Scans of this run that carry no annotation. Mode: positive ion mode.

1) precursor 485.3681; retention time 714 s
mz,intensity
133.1097,78
227.2363,537
228.2413,148
231.1233,108
255.2720,999
256.2752,185
275.1554,166
285.1791,151
399.3338,69
441.3568,88
457.3493,627
458.3575,130
482.3704,119
483.3702,191

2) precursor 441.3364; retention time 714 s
mz,intensity
227.2365,262
228.2420,163
241.1441,139
397.3239,110
413.3186,999
414.3282,190

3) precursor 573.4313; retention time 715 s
mz,intensity
133.1075,171
227.2371,999
228.2417,267
231.1198,120
255.2737,253
256.2788,112
275.1558,79
319.1907,252
397.3168,75
441.3490,133
485.3915,116
570.4614,608
571.4573,620

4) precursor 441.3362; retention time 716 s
mz,intensity
187.0872,83
227.2364,404
228.2397,163
241.1441,106
255.2725,530
256.2767,110
413.3177,999
414.3217,231
439.3730,135

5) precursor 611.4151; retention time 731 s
mz,intensity
103.0533,11
133.1070,25
227.2322,154
228.2345,19
255.2678,35
269.2861,77
270.2873,12
311.3385,999
312.3426,202
313.3444,33
319.1814,12
339.3754,15
340.3747,12
389.2371,11
411.2197,17
429.2346,31
609.4716,19

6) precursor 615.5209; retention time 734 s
mz,intensity
227.2303,85
228.2349,18
255.2626,8
269.2824,113
270.2873,43
271.2861,6
311.3350,10
312.3413,31
313.3379,17
531.4194,9
612.5016,7
613.5118,43
615.5263,999

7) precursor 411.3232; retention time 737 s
mz,intensity
183.0916,6
227.2287,138
228.2320,86
229.2328,6
231.1115,27
355.2902,33
356.2914,5
409.3398,7
411.3228,999

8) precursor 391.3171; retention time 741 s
mz,intensity
163.1164,11
191.0447,28
209.0590,28
227.2253,999
228.2292,157
229.2306,13
269.2779,39
270.2845,10
311.3301,11

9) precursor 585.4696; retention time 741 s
mz,intensity
103.0485,34
171.1558,37
199.1894,44
200.1932,34
227.2246,999
228.2294,144
283.2910,52
319.1684,31
387.2354,39
391.2458,30
413.2911,41
531.3925,30
583.4493,102

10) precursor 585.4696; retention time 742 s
mz,intensity
103.0495,16
172.1575,6
175.1146,6
200.1954,9
227.2260,259
228.2283,52
229.2340,6
255.2576,11
271.2632,7
283.2984,18
387.2402,7
441.3344,6
499.4233,5
531.4061,9
582.4133,6
583.3429,5
583.4418,19
583.9561,7
585.4637,999

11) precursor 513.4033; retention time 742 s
mz,intensity
173.0948,6
199.1928,12
227.2261,8
231.1109,6
255.2603,87
256.2637,26
257.2690,8
259.1422,20
275.1381,16
283.2951,9
285.1613,11
287.1739,6
311.1608,6
391.2526,5
427.3436,5
451.3606,6
453.3683,8
454.3763,5
455.3802,7
485.3626,32
486.3650,10
495.3894,10
510.3637,9
511.2751,6
511.3792,164
513.3979,999

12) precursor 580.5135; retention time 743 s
mz,intensity
104.0897,18
109.1170,18
127.0887,29
171.1571,575
172.1608,100
187.0904,16
191.1023,29
199.1919,999
200.1938,123
201.1941,17
227.0334,14
227.2265,289
228.2232,18
237.2457,92
238.2506,25
255.2618,65
267.1599,15
281.2804,312
282.2839,63
283.2927,97
311.3304,78
325.3042,27
331.2459,24
332.2644,13
348.2174,13
355.3194,14
363.7829,21
413.3113,15
459.3980,34
503.3818,16
512.2363,13
519.4192,31
577.4137,41
577.9178,20
578.4255,24
578.7322,13

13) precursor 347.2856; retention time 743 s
mz,intensity
95.0950,168
112.0885,80
123.0281,57
147.0756,60
148.9413,84
165.0352,70
227.2260,999
228.2310,187
231.1596,82
245.1740,139
246.1814,68
274.1985,61
308.2003,61

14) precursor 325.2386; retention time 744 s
mz,intensity
111.0566,53
123.0909,29
131.1024,26
150.1215,29
155.0829,25
180.1260,30
204.8957,32
228.2402,57
230.1505,38
240.1481,25
241.1814,31
264.1506,34
279.1941,83
282.2177,34
300.2217,43
301.2797,30
323.2957,27
325.2393,999

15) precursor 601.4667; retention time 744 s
mz,intensity
227.2338,6
255.2638,27
256.2670,11
275.1438,8
283.3000,10
284.3019,7
285.3047,6
319.1771,14
347.2251,8
363.2151,15
543.4532,15
544.4594,6
598.4729,9
599.4525,43
601.4684,999

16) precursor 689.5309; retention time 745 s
mz,intensity
227.2289,15
255.2637,35
256.2654,6
283.2981,27
284.3036,23
285.3076,14
287.1829,5
319.1738,5
347.2238,15
391.2531,8
407.2411,28
408.2509,5
686.5442,14
687.5157,95
689.5319,999

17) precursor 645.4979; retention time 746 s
mz,intensity
227.2313,110
241.2482,46
243.1534,53
255.2659,244
275.1480,79
283.3044,81
284.3073,65
285.3062,50
347.2284,755
363.2122,438
364.2209,78
389.2365,41
642.5092,58
643.4905,999

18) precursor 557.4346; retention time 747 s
mz,intensity
231.1138,148
255.2683,474
256.2703,194
275.1485,999
276.1559,121
283.3045,154
301.1689,104
319.1828,938
320.1890,294
497.4105,119
499.4335,427
500.4331,103
513.4128,165
554.4611,101
555.4295,652

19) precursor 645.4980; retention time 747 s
mz,intensity
171.1602,49
199.2030,23
227.2318,158
241.2475,41
255.2682,153
256.2744,47
275.1483,15
283.3030,42
284.3063,28
285.3083,21
311.3405,17
347.2299,155
363.2144,246
364.2141,32
365.2204,14
387.3828,19
469.3865,17
513.4021,21
557.4356,15
585.4716,37
625.4758,41
642.5120,40
643.3829,14
643.4955,999
643.9979,18

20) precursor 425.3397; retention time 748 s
mz,intensity
97.0827,320
109.1197,339
116.0687,351
125.1238,387
131.1059,379
133.0889,316
153.0431,312
158.1621,446
167.1346,339
171.0409,857
179.0919,407
181.1025,324
197.1086,312
204.1137,422
204.1400,430
206.1277,320
207.1377,316
209.0796,332
221.1797,521
237.1424,442
255.2672,861
256.2755,486
257.2658,348
282.2522,308
291.1915,304
325.2398,734
333.1865,379
337.2573,320
365.1910,371
371.2618,324
382.2852,332
383.2876,359
385.2858,300
397.3121,569
409.3208,328
423.3405,999

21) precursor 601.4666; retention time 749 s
mz,intensity
171.1617,49
227.2308,101
228.2321,12
241.2482,40
242.2529,10
255.2665,109
256.2732,14
283.3044,60
284.3067,26
301.1699,10
319.1800,130
320.1785,13
347.2244,12
389.3063,14
541.4451,71
542.4429,13
543.4370,10
569.3896,9
573.4030,9
581.4446,33
582.4583,13
598.4700,25
598.5152,10
599.4586,852
599.6334,9
599.9502,12
601.4754,999

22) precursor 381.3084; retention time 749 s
mz,intensity
107.1382,106
112.0978,109
123.0946,86
126.1081,171
127.0581,92
135.0972,72
152.0952,97
161.1030,84
175.1016,74
182.1488,76
191.1389,88
197.1062,73
208.0938,81
222.1341,81
223.1198,76
233.1538,123
234.1421,247
236.1602,90
256.2701,138
259.1316,91
263.1812,112
265.1876,94
279.2015,177
291.2061,460
292.2067,87
308.2289,108
321.2737,76
322.2643,82
336.2729,999
336.3654,78
337.2724,135
337.3384,98
378.3286,101
379.2202,78
379.2557,110
379.3228,90

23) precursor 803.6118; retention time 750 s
mz,intensity
103.0559,10
133.1056,9
171.1592,58
172.1620,13
173.1620,5
199.1943,6
203.1352,12
217.1878,8
227.2304,77
228.2322,17
255.2677,15
256.2728,5
259.1472,6
259.2043,197
259.2483,9
260.2088,44
283.3010,209
284.3067,38
303.2359,12
304.2440,7
311.3380,11
312.3416,5
325.3180,6
343.2203,5
381.3125,6
459.3581,5
577.4001,8
633.4681,6
743.6292,5
765.5654,5
799.6550,9
799.7119,14
800.6712,14
801.6343,58
801.6908,17
803.6221,999

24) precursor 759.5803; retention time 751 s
mz,intensity
133.1020,21
161.1595,6
171.1603,30
172.1629,6
173.1677,8
177.1341,22
217.1861,7
227.2295,71
228.2283,13
229.2369,10
255.2616,12
259.2036,57
281.2888,6
283.3015,516
284.3048,104
285.3035,7
307.3014,7
311.3398,10
327.3357,9
341.3148,6
371.3676,7
413.3167,6
441.4350,17
445.2990,9
503.3870,6
533.3648,9
590.4329,7
699.5623,6
703.5355,14
703.5854,6
741.6406,18
755.6407,6
756.5819,7
756.6453,13
757.6123,68
759.5891,999

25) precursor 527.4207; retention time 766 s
mz,intensity
271.1485,11
283.2964,9
319.1737,9
525.4358,114
527.4151,999

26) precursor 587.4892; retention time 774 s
mz,intensity
193.1419,11
200.9957,14
227.2361,21
228.2255,19
275.1387,15
283.2962,34
284.2962,23
285.3033,17
305.1898,13
319.1720,16
363.2018,27
557.4312,35
585.4637,999
585.5637,10

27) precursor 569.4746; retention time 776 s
mz,intensity
227.2235,86
228.2249,52
255.2583,999
256.2611,228
311.3294,50
567.4452,116

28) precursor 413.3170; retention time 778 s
mz,intensity
96.1012,13
155.1777,13
156.0856,13
171.0213,82
189.0353,414
190.0485,25
231.1012,11
236.2277,11
294.2472,13
301.1012,13
301.1719,999
302.1730,143
303.1808,25
305.2364,11
319.1795,16
320.1868,14
341.2776,10
354.2711,11
370.2660,11
411.3501,92
411.4072,17

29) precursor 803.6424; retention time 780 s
mz,intensity
189.0367,16
283.2936,26
301.1738,95
302.1763,16
311.3282,174
312.3310,63
413.3111,999
414.3150,260
415.3174,45
431.3242,11
801.6520,14

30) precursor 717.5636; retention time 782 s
mz,intensity
269.2805,11
283.2971,36
284.2983,15
311.3303,25
312.3353,19
313.3413,8
407.2367,35
714.5877,6
714.6195,6
715.5814,28
717.5635,999

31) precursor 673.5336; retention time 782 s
mz,intensity
133.1028,7
227.2301,8
275.1451,11
283.3007,78
284.3034,22
311.3353,23
312.3389,19
313.3423,6
363.2105,73
364.2174,15
619.4701,6
670.5466,33
671.0446,24
671.5569,40
673.5394,999

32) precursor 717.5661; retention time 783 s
mz,intensity
227.2278,5
269.2837,13
283.3002,63
284.3036,16
311.3348,29
312.3430,17
313.3403,6
407.2437,37
714.6132,7
715.5923,38
717.5716,999

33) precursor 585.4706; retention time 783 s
mz,intensity
199.1192,6
213.1360,8
227.2328,32
231.1138,17
269.2855,7
275.1462,127
276.1475,13
283.3011,104
284.3033,47
311.3330,28
312.3373,12
319.1763,9
363.2032,11
453.3799,9
497.4166,6
529.4349,12
541.4399,8
582.4700,8
583.3630,9
583.4532,11
583.4968,13
585.4754,999

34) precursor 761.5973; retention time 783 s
mz,intensity
201.0000,6
227.2319,9
255.2636,7
269.2844,6
283.2989,98
284.3038,10
311.3376,61
312.3409,55
313.3438,12
314.3482,5
369.3449,9
370.3497,5
371.3630,8
397.3138,6
419.2917,6
451.2767,20
758.6500,16
759.5989,40
761.6052,999

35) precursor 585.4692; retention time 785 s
mz,intensity
121.0968,47
123.0630,39
153.0716,44
179.0185,43
183.1538,40
198.8967,40
213.1099,49
213.1300,40
221.1655,59
227.2339,296
231.1226,60
255.2716,62
269.2871,54
270.2832,65
275.1505,670
276.1511,37
283.3040,999
284.3040,393
285.3103,127
309.3222,65
311.3382,176
313.2092,38
319.1797,99
324.3499,45
363.2354,38
370.3259,42
413.3237,114
483.4334,47
487.4717,43
488.1019,39
511.3933,67
552.4304,40
567.3360,43
582.4885,73
583.3621,38
583.4965,345

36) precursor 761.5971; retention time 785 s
mz,intensity
131.0540,55
157.1449,64
217.1446,67
227.2401,55
255.2602,57
262.2267,75
269.2862,65
283.3009,999
284.3131,255
285.3072,71
290.2856,54
310.2109,55
311.3409,781
312.3490,320
313.3526,80
375.2675,67
399.2174,54
403.1047,70
419.3047,67
435.3861,59
451.2781,149
452.2778,64
458.3503,55
497.4108,67
503.3897,66
531.4293,76
583.4827,64
669.1356,53
701.5868,160
703.5627,64
705.5292,83
707.5853,67
757.6398,131
758.5676,85
758.6417,143
759.6364,663

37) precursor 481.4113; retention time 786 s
mz,intensity
108.0219,95
121.1139,70
123.1418,74
168.0078,87
168.0251,142
186.1732,59
203.2148,65
215.0683,84
215.1260,59
224.0975,76
226.2599,68
227.2393,189
236.1273,63
255.0552,62
255.2719,999
256.2769,359
259.1660,67
271.2053,65
275.1538,326
279.2155,64
281.0834,70
285.1289,65
297.1316,81
311.1920,87
311.3719,64
325.1404,83
355.3207,64
379.3320,72
419.3173,61
423.1964,95
425.0928,106
425.3979,69
427.3745,150
479.3241,130
479.3882,157
479.4220,71

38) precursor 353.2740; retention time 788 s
mz,intensity
103.0939,624
166.1084,434
174.1304,559
194.1191,473
201.0075,539
205.1093,532
207.0823,532
207.1352,519
212.1054,546
217.1233,638
219.1923,861
224.1790,743
225.1105,657
228.2478,453
264.2110,815
279.1899,881
280.2308,519
290.1920,559
293.1830,611
295.1540,624
306.2242,467
307.2135,631
311.2407,999
337.2677,453
351.2356,506
351.2685,638
351.3072,776

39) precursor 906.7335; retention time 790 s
mz,intensity
199.1986,999
200.2026,354
201.2059,185
227.2342,903
228.2376,446
229.2439,173
297.2881,98
311.3423,215
902.7981,352
903.8021,276
904.7988,127

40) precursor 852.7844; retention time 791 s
mz,intensity
199.1935,669
200.1975,22
227.2279,999
228.2322,68
243.2249,11
255.2622,114
256.2643,19
271.2598,18
283.2972,280
284.3006,46
849.6608,13
850.6581,11
852.7826,44

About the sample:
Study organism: Colostethus panamansis
Acquired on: maXis
Sample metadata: extract: ethyl acetate; setting: ventral skin; medium: R2A broth
Title: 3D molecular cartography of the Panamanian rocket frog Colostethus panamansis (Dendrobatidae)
